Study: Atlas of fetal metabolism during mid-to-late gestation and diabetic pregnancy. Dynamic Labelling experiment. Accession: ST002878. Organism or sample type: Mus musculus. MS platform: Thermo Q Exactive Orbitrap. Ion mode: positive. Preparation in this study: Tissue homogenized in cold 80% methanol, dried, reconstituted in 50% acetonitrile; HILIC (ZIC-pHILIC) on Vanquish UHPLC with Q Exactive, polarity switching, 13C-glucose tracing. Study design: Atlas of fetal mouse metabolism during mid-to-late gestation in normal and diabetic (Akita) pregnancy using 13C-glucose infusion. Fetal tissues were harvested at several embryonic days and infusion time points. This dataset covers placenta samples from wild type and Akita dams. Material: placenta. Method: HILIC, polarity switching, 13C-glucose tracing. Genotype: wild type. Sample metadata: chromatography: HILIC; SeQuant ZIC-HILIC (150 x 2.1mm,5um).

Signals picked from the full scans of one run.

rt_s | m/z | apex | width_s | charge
1231 | 240.170 | 3.3e3 | 39 | -
1231 | 196.938 | 3.2e3 | 52 | -
1238 | 146.117 | 3.9e3 | 52 | -
1238 | 113.090 | 3.7e3 | 66 | -
1241 | 140.070 | 4.2e3 | 72 | -
1241 | 466.828 | 3.9e3 | 20 | -
1241 | 774.775 | 3.7e3 | 23 | -
1241 | 141.066 | 3.7e3 | 217 | -
1244 | 218.948 | 4.8e4 | 386 | -
1244 | 322.904 | 4.8e3 | 62 | -
1244 | 382.845 | 4.5e3 | 52 | -
1244 | 160.967 | 4.0e3 | 85 | -
1244 | 422.838 | 3.3e3 | 26 | -
1248 | 156.974 | 6.2e3 | 208 | -
1248 | 447.159 | 4.3e3 | 72 | -
1248 | 187.096 | 3.8e3 | 29 | -
1248 | 98.097 | 3.3e3 | 46 | -
1251 | 296.925 | 7.6e4 | 376 | -
1251 | 445.164 | 4.4e4 | 204 | -
1251 | 140.971 | 4.1e4 | 393 | -
1251 | 300.909 | 4.4e3 | 132 | -
1251 | 171.120 | 4.0e3 | 16 | -
1251 | 213.111 | 3.6e3 | 13 | -
1251 | 285.180 | 3.2e3 | 42 | -
1254 | 374.903 | 8.7e4 | 345 | -
1254 | 276.940 | 7.5e3 | 254 | -
1254 | 144.065 | 7.2e3 | 437 | -
1254 | 344.887 | 5.0e3 | 36 | -
1254 | 353.933 | 4.4e3 | 164 | -
1254 | 108.045 | 4.0e3 | 29 | -
1254 | 454.814 | 3.5e3 | 33 | -
1254 | 367.910 | 3.0e3 | 13 | -
1254 | 440.837 | 2.8e3 | 43 | -
1258 | 452.880 | 2.0e4 | 321 | -
1258 | 278.915 | 8.5e3 | 311 | -
1258 | 185.153 | 4.1e3 | 62 | -
1258 | 209.060 | 4.0e3 | 141 | -
1258 | 117.091 | 3.7e3 | 109 | -
1258 | 112.116 | 3.5e3 | 49 | -
1258 | 461.137 | 3.3e3 | 49 | -
1258 | 373.944 | 3.1e3 | 40 | -
1261 | 300.922 | 1.3e4 | 251 | -
1261 | 181.938 | 4.2e3 | 63 | -
1261 | 129.127 | 3.4e3 | 69 | -
1261 | 183.138 | 3.2e3 | 29 | -
1264 | 439.840 | 4.6e3 | 148 | -
1264 | 224.127 | 3.8e3 | 144 | -
1264 | 83.086 | 3.7e3 | 36 | -
1264 | 213.184 | 3.4e3 | 23 | -
1264 | 147.113 | 3.2e3 | 76 | -
1267 | 81.017 | 7.7e4 | 700 | -
1267 | 235.080 | 6.4e4 | 365 | 1
1267 | 236.072 | 3.7e4 | 372 | -
1267 | 273.959 | 3.5e4 | 284 | -
1267 | 297.960 | 3.2e4 | 325 | -
1267 | 212.081 | 2.5e4 | 221 | -
1267 | 216.066 | 1.3e4 | 217 | -
1267 | 656.251 | 1.3e4 | 102 | -
1267 | 144.993 | 1.1e4 | 366 | -
1267 | 446.167 | 8.9e3 | 131 | -
1267 | 225.123 | 4.9e3 | 396 | -
1267 | 143.070 | 4.7e3 | 161 | -
1267 | 298.959 | 4.3e3 | 53 | -
1267 | 162.953 | 4.1e3 | 46 | -
1267 | 313.933 | 3.7e3 | 106 | -
1271 | 95.061 | 1.0e5 | 56 | -
1271 | 690.795 | 8.5e3 | 284 | -
1271 | 119.086 | 8.0e3 | 172 | -
1271 | 572.825 | 6.8e3 | 184 | -
1271 | 498.847 | 4.6e3 | 76 | -
1271 | 197.153 | 3.9e3 | 92 | -
1271 | 97.040 | 3.6e3 | 52 | -
1271 | 594.807 | 3.5e3 | 49 | -
1271 | 322.922 | 3.1e3 | 33 | -
1271 | 234.923 | 3.1e3 | 23 | -
1274 | 212.078 | 1.5e4 | 191 | -
1274 | 353.920 | 6.0e3 | 264 | -
1274 | 329.955 | 5.3e3 | 138 | -
1274 | 275.923 | 4.6e3 | 125 | -
1274 | 194.137 | 3.4e3 | 49 | -
1274 | 258.966 | 3.4e3 | 26 | -
1274 | 495.848 | 2.9e3 | 20 | -
1277 | 256.983 | 2.7e4 | 264 | -
1277 | 687.924 | 4.5e3 | 164 | -
1277 | 352.971 | 4.5e3 | 30 | -
1277 | 216.095 | 4.3e3 | 132 | -
1277 | 95.040 | 4.1e3 | 43 | -
1277 | 212.139 | 3.8e3 | 63 | -
1277 | 116.107 | 3.3e3 | 53 | -
1281 | 88.076 | 8.9e4 | 20 | -
1281 | 351.937 | 4.7e4 | 264 | -
1281 | 378.900 | 2.4e4 | 264 | -
1281 | 112.076 | 6.3e3 | 56 | -
1281 | 162.076 | 5.2e3 | 403 | -
1281 | 202.107 | 3.8e3 | 33 | -
1281 | 156.138 | 3.0e3 | 30 | -
1281 | 434.869 | 2.9e3 | 23 | -
1284 | 274.944 | 9.1e4 | 311 | -
1284 | 214.098 | 7.0e4 | 385 | -
1284 | 250.994 | 1.9e4 | 184 | -
